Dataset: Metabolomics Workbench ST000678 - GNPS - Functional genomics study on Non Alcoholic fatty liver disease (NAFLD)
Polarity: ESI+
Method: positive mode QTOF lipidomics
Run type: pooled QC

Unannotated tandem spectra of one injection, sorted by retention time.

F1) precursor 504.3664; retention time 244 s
m_z <- c(71.086, 113.133, 114.091, 149.023, 167.033, 261.150, 261.966, 279.157, 279.978, 391.284, 392.107, 469.358, 487.409, 504.372)
I <- c(34, 40, 57, 746, 143, 62, 326, 142, 143, 999, 130, 130, 33, 368)

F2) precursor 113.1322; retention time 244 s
m_z <- c(71.941, 71.947, 77.044, 85.071, 94.995, 96.082, 97.063)
I <- c(230, 459, 238, 999, 792, 730, 800)

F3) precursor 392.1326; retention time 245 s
m_z <- c(57.073, 71.087, 113.132, 121.028, 149.022, 150.025, 167.033, 168.036, 262.151, 279.159, 280.162)
I <- c(48, 75, 42, 33, 999, 685, 200, 120, 43, 79, 113)

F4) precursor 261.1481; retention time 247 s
m_z <- c(98.976, 99.977, 140.001, 141.002, 141.009, 141.036, 149.017, 149.025, 149.066, 158.994, 159.033, 160.004, 160.036, 177.064, 200.025, 200.061, 201.018, 201.039, 201.064, 219.058, 220.059, 243.144)
I <- c(999, 342, 386, 194, 125, 46, 78, 180, 47, 383, 318, 413, 194, 85, 54, 199, 317, 54, 145, 114, 95, 219)

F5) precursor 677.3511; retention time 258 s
m_z <- c(59.062, 287.169, 579.534, 617.204, 677.359)
I <- c(103, 24, 52, 18, 999)

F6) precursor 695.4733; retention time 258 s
m_z <- c(163.107, 219.173, 566.319, 580.542, 693.235, 695.469)
I <- c(21, 624, 27, 65, 25, 999)

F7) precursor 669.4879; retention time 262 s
m_z <- c(59.062, 146.979, 279.092, 279.110, 279.142, 301.137, 363.178, 370.355, 391.330, 413.267, 419.221, 486.429, 517.359, 519.365, 581.294, 609.179, 609.229, 610.419, 616.512, 625.254, 652.507, 669.493)
I <- c(17, 6, 15, 12, 10, 8, 7, 7, 5, 24, 6, 107, 9, 5, 8, 7, 13, 154, 9, 9, 9, 999)

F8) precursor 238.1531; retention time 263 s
m_z <- c(68.054, 84.082, 109.103, 125.105, 127.053, 134.101, 137.033, 137.071, 151.092, 154.060, 154.096, 155.084, 155.115, 164.075, 165.091, 179.116, 193.154, 196.110, 196.144, 221.084, 221.150, 238.156)
I <- c(33, 256, 29, 25, 35, 28, 25, 29, 27, 53, 83, 68, 40, 28, 26, 72, 30, 187, 197, 46, 267, 999)

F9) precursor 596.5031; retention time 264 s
m_z <- c(89.059, 133.084, 228.024, 283.165, 285.162, 317.122, 318.107, 318.125, 327.221, 341.339, 413.278, 489.054, 534.389, 536.113, 536.274, 561.399, 561.425, 561.462, 578.408, 578.482, 579.479, 596.507)
I <- c(12, 33, 10, 22, 11, 54, 16, 48, 9, 21, 10, 20, 12, 12, 41, 9, 9, 58, 9, 9, 302, 999)

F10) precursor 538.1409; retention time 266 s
m_z <- c(207.033, 223.064, 265.024, 281.050, 297.083, 299.060, 480.265, 503.109, 521.118, 538.147)
I <- c(353, 787, 57, 999, 132, 216, 89, 123, 400, 597)

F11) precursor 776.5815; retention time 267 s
m_z <- c(184.073, 185.074, 591.506, 617.513, 635.516, 758.563, 776.571)
I <- c(105, 9, 6, 25, 6, 182, 999)

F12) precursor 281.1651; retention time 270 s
m_z <- c(121.028, 122.029, 123.033, 149.023, 150.025, 151.027, 205.081, 206.090, 207.092, 281.163)
I <- c(39, 47, 38, 564, 732, 999, 57, 66, 204, 310)
